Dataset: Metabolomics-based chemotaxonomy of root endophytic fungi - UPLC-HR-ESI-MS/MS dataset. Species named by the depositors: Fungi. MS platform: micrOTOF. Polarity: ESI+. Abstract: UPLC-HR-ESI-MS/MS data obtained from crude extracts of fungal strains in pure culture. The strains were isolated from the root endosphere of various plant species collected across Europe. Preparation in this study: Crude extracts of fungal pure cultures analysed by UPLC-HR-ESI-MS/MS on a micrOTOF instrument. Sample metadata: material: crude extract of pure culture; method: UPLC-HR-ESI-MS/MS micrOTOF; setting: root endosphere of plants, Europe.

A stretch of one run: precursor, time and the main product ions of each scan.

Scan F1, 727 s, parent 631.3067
MZ 423.197 | ab 100
MZ 199.063 | ab 78
MZ 273.145 | ab 69
MZ 327.148 | ab 50
MZ 97.061 | ab 47
MZ 411.765 | ab 43
MZ 230.078 | ab 42
MZ 97.067 | ab 33
MZ 97.055 | ab 33
MZ 424.217 | ab 32
MZ 411.688 | ab 32
MZ 441.206 | ab 32
MZ 135.084 | ab 31
MZ 411.662 | ab 30
MZ 326.149 | ab 30
MZ 381.205 | ab 27
MZ 391.240 | ab 27
MZ 287.090 | ab 26
MZ 95.088 | ab 26
MZ 369.199 | ab 25

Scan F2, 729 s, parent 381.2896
MZ 102.124 | ab 100
MZ 102.118 | ab 80
MZ 102.131 | ab 65
MZ 95.081 | ab 54
MZ 109.107 | ab 54
MZ 166.158 | ab 49
MZ 166.166 | ab 45
MZ 109.101 | ab 43
MZ 95.075 | ab 41
MZ 102.112 | ab 34
MZ 111.113 | ab 30
MZ 167.084 | ab 30
MZ 96.087 | ab 29
MZ 97.061 | ab 28
MZ 109.114 | ab 28
MZ 111.120 | ab 27
MZ 95.088 | ab 26
MZ 142.067 | ab 26
MZ 96.093 | ab 24
MZ 159.120 | ab 24
MZ 169.101 | ab 24
MZ 97.055 | ab 23
MZ 102.137 | ab 23
MZ 110.098 | ab 23
MZ 145.126 | ab 23
MZ 159.112 | ab 23
MZ 175.142 | ab 22
MZ 322.307 | ab 22

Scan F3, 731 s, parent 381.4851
MZ 102.124 | ab 100
MZ 102.131 | ab 92
MZ 95.081 | ab 80
MZ 95.075 | ab 70
MZ 102.118 | ab 60
MZ 95.088 | ab 50
MZ 102.137 | ab 47
MZ 139.107 | ab 42
MZ 139.115 | ab 41
MZ 96.087 | ab 37
MZ 96.081 | ab 36
MZ 121.102 | ab 31
MZ 121.095 | ab 31
MZ 95.069 | ab 29
MZ 138.128 | ab 24
MZ 125.097 | ab 22
MZ 139.100 | ab 22
MZ 97.092 | ab 22
MZ 103.128 | ab 22
MZ 159.112 | ab 22
MZ 139.122 | ab 21
MZ 110.105 | ab 20
MZ 156.059 | ab 20
MZ 127.073 | ab 19
MZ 137.048 | ab 19
MZ 157.099 | ab 19
MZ 99.073 | ab 18
MZ 310.368 | ab 18

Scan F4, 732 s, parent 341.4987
MZ 95.081 | ab 100
MZ 95.088 | ab 81
MZ 109.101 | ab 65
MZ 95.075 | ab 64
MZ 123.116 | ab 56
MZ 109.094 | ab 52
MZ 109.107 | ab 46
MZ 123.109 | ab 46
MZ 95.094 | ab 41
MZ 111.120 | ab 37
MZ 123.123 | ab 37
MZ 110.105 | ab 36
MZ 110.098 | ab 34
MZ 111.126 | ab 29
MZ 95.100 | ab 27
MZ 95.106 | ab 27
MZ 95.112 | ab 27
MZ 102.124 | ab 27
MZ 109.061 | ab 25
MZ 99.010 | ab 25
MZ 103.083 | ab 23
MZ 119.084 | ab 23
MZ 110.058 | ab 23
MZ 110.111 | ab 23
MZ 296.332 | ab 23
MZ 103.089 | ab 22
MZ 111.113 | ab 22
MZ 99.004 | ab 21

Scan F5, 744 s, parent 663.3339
MZ 474.301 | ab 100
MZ 411.765 | ab 96
MZ 411.662 | ab 92
MZ 97.098 | ab 89
MZ 411.688 | ab 87
MZ 474.287 | ab 76
MZ 97.105 | ab 70
MZ 474.315 | ab 63
MZ 649.885 | ab 63
MZ 649.982 | ab 63
MZ 649.852 | ab 59
MZ 663.343 | ab 59
MZ 97.092 | ab 54
MZ 663.327 | ab 53
MZ 109.101 | ab 51
MZ 531.372 | ab 48
MZ 466.834 | ab 47
MZ 661.480 | ab 46
MZ 295.261 | ab 45
MZ 466.820 | ab 45
MZ 102.131 | ab 43
MZ 645.424 | ab 43
MZ 661.545 | ab 42
MZ 195.034 | ab 41
MZ 233.171 | ab 41
MZ 531.387 | ab 41
MZ 661.496 | ab 41
MZ 109.094 | ab 40

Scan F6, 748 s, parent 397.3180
MZ 119.084 | ab 100
MZ 185.131 | ab 90
MZ 265.185 | ab 87
MZ 253.172 | ab 86
MZ 95.081 | ab 80
MZ 237.154 | ab 78
MZ 143.083 | ab 77
MZ 95.088 | ab 76
MZ 209.134 | ab 76
MZ 123.116 | ab 73
MZ 241.161 | ab 72
MZ 97.098 | ab 71
MZ 157.091 | ab 70
MZ 183.106 | ab 70
MZ 133.091 | ab 67
MZ 159.112 | ab 65
MZ 223.147 | ab 61
MZ 249.146 | ab 56
MZ 97.105 | ab 53
MZ 113.056 | ab 52
MZ 162.130 | ab 51
MZ 201.156 | ab 49

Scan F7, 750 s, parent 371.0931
MZ 147.114 | ab 100
MZ 97.061 | ab 79
MZ 111.113 | ab 77
MZ 268.963 | ab 70
MZ 203.062 | ab 64
MZ 140.113 | ab 62
MZ 214.113 | ab 62
MZ 135.070 | ab 57
MZ 139.107 | ab 55
MZ 266.977 | ab 55
MZ 97.055 | ab 51
MZ 97.067 | ab 51
MZ 98.064 | ab 47
MZ 149.101 | ab 40
MZ 155.900 | ab 34

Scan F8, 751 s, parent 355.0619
MZ 102.124 | ab 100
MZ 124.062 | ab 47
MZ 173.089 | ab 40
MZ 113.022 | ab 39
MZ 224.030 | ab 35
MZ 148.117 | ab 33
MZ 193.962 | ab 33
MZ 167.997 | ab 31
MZ 177.089 | ab 28
MZ 201.183 | ab 24

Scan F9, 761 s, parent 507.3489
MZ 507.348 | ab 100
MZ 411.662 | ab 35
MZ 411.688 | ab 27
MZ 423.223 | ab 23
MZ 195.096 | ab 23
MZ 169.110 | ab 21
MZ 411.765 | ab 21
MZ 169.101 | ab 20
MZ 102.124 | ab 20
MZ 109.101 | ab 20
MZ 195.087 | ab 18
MZ 102.131 | ab 18
MZ 423.236 | ab 17
MZ 109.107 | ab 16
MZ 241.191 | ab 16
MZ 251.105 | ab 15
MZ 251.115 | ab 15
MZ 423.210 | ab 15
MZ 505.361 | ab 15
MZ 221.215 | ab 14
MZ 251.125 | ab 14
MZ 137.092 | ab 14
MZ 137.100 | ab 14
MZ 314.296 | ab 13
MZ 175.142 | ab 13
MZ 195.105 | ab 13
MZ 407.792 | ab 13
MZ 135.077 | ab 12

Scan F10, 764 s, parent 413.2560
MZ 411.662 | ab 100
MZ 411.688 | ab 76
MZ 102.118 | ab 56
MZ 102.124 | ab 49
MZ 411.739 | ab 48
MZ 156.980 | ab 46
MZ 156.988 | ab 46
MZ 173.122 | ab 45
MZ 156.972 | ab 38
MZ 310.289 | ab 37
MZ 310.301 | ab 37
MZ 102.112 | ab 32
MZ 173.131 | ab 32
MZ 116.047 | ab 31
MZ 252.919 | ab 31
MZ 102.131 | ab 30
MZ 147.114 | ab 30
MZ 158.192 | ab 30
MZ 286.176 | ab 30
MZ 116.054 | ab 29
MZ 269.223 | ab 27
MZ 156.996 | ab 26
MZ 173.114 | ab 26
MZ 252.909 | ab 26
MZ 410.464 | ab 26
MZ 149.116 | ab 24
MZ 269.234 | ab 24
MZ 147.122 | ab 23

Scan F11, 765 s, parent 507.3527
MZ 411.662 | ab 100
MZ 411.688 | ab 83
MZ 411.765 | ab 66
MZ 102.131 | ab 32
MZ 102.124 | ab 31
MZ 310.144 | ab 30
MZ 339.297 | ab 27
MZ 207.109 | ab 26
MZ 396.749 | ab 26
MZ 207.100 | ab 25
MZ 255.197 | ab 25
MZ 310.155 | ab 25
MZ 149.093 | ab 24
MZ 253.263 | ab 24
MZ 121.102 | ab 23
MZ 123.109 | ab 23
MZ 167.084 | ab 23
MZ 253.273 | ab 22
MZ 255.187 | ab 22
MZ 396.736 | ab 22
MZ 102.118 | ab 21
MZ 123.116 | ab 21
MZ 135.107 | ab 21
MZ 339.309 | ab 21
MZ 227.139 | ab 20
MZ 121.095 | ab 19
MZ 132.097 | ab 19
MZ 375.178 | ab 19

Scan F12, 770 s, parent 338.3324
MZ 97.098 | ab 100
MZ 97.092 | ab 85
MZ 97.105 | ab 71
MZ 111.080 | ab 65
MZ 100.075 | ab 58
MZ 121.095 | ab 54
MZ 111.073 | ab 52
MZ 97.086 | ab 51
MZ 100.068 | ab 50
MZ 95.081 | ab 49
MZ 121.102 | ab 47
MZ 109.101 | ab 42
MZ 97.061 | ab 41
MZ 139.115 | ab 40
MZ 111.086 | ab 40
MZ 95.088 | ab 39
MZ 109.094 | ab 39
MZ 97.080 | ab 36
MZ 97.055 | ab 34
MZ 121.088 | ab 34
MZ 125.090 | ab 34
MZ 97.067 | ab 32
MZ 100.081 | ab 31
MZ 97.111 | ab 31
MZ 125.097 | ab 31
MZ 95.075 | ab 30
MZ 139.107 | ab 30
MZ 114.085 | ab 29

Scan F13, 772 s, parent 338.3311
MZ 97.067 | ab 100
MZ 97.061 | ab 72
MZ 97.073 | ab 64
MZ 125.097 | ab 56
MZ 111.086 | ab 50
MZ 125.090 | ab 49
MZ 111.080 | ab 47
MZ 121.102 | ab 44
MZ 121.095 | ab 38
MZ 111.093 | ab 36
MZ 95.081 | ab 36
MZ 100.075 | ab 34
MZ 121.109 | ab 34
MZ 97.098 | ab 33
MZ 97.105 | ab 32
MZ 95.088 | ab 31
MZ 135.107 | ab 29
MZ 121.116 | ab 28
MZ 125.104 | ab 27
MZ 97.080 | ab 27
MZ 97.055 | ab 26
MZ 111.073 | ab 26
MZ 100.068 | ab 26
MZ 135.114 | ab 26
MZ 107.087 | ab 25
MZ 125.083 | ab 23
MZ 107.080 | ab 22
MZ 129.056 | ab 22

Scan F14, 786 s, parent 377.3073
MZ 252.173 | ab 100
MZ 157.099 | ab 98
MZ 102.124 | ab 78
MZ 109.101 | ab 75
MZ 183.106 | ab 73
MZ 95.081 | ab 67
MZ 95.088 | ab 58
MZ 225.153 | ab 57
MZ 211.141 | ab 55
MZ 95.075 | ab 39
MZ 107.080 | ab 38
MZ 237.154 | ab 38
MZ 251.165 | ab 37
MZ 253.182 | ab 33
MZ 197.123 | ab 33
MZ 95.094 | ab 31
MZ 143.083 | ab 31
MZ 195.113 | ab 30
MZ 185.148 | ab 29

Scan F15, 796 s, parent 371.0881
MZ 102.124 | ab 100
MZ 184.053 | ab 62
MZ 135.077 | ab 53
MZ 242.247 | ab 44
MZ 174.034 | ab 36
MZ 285.006 | ab 34
MZ 97.098 | ab 33
MZ 186.178 | ab 26
MZ 97.105 | ab 23
MZ 97.092 | ab 19
MZ 268.953 | ab 18
MZ 120.927 | ab 16
MZ 265.020 | ab 16

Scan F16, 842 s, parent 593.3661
MZ 411.662 | ab 100
MZ 411.688 | ab 88
MZ 102.131 | ab 72
MZ 102.124 | ab 69
MZ 411.765 | ab 68
MZ 102.137 | ab 41
MZ 163.134 | ab 38
MZ 223.061 | ab 38
MZ 103.128 | ab 37
MZ 103.122 | ab 33
MZ 404.286 | ab 33
MZ 593.370 | ab 33
MZ 102.118 | ab 32
MZ 282.044 | ab 32
MZ 219.076 | ab 31
MZ 404.299 | ab 31
MZ 591.623 | ab 31
MZ 163.142 | ab 29
MZ 133.091 | ab 28
MZ 167.043 | ab 28
MZ 336.286 | ab 28
MZ 95.044 | ab 27
MZ 219.086 | ab 27
MZ 223.052 | ab 27
MZ 591.638 | ab 27
MZ 113.056 | ab 26
MZ 223.071 | ab 26
MZ 342.311 | ab 26
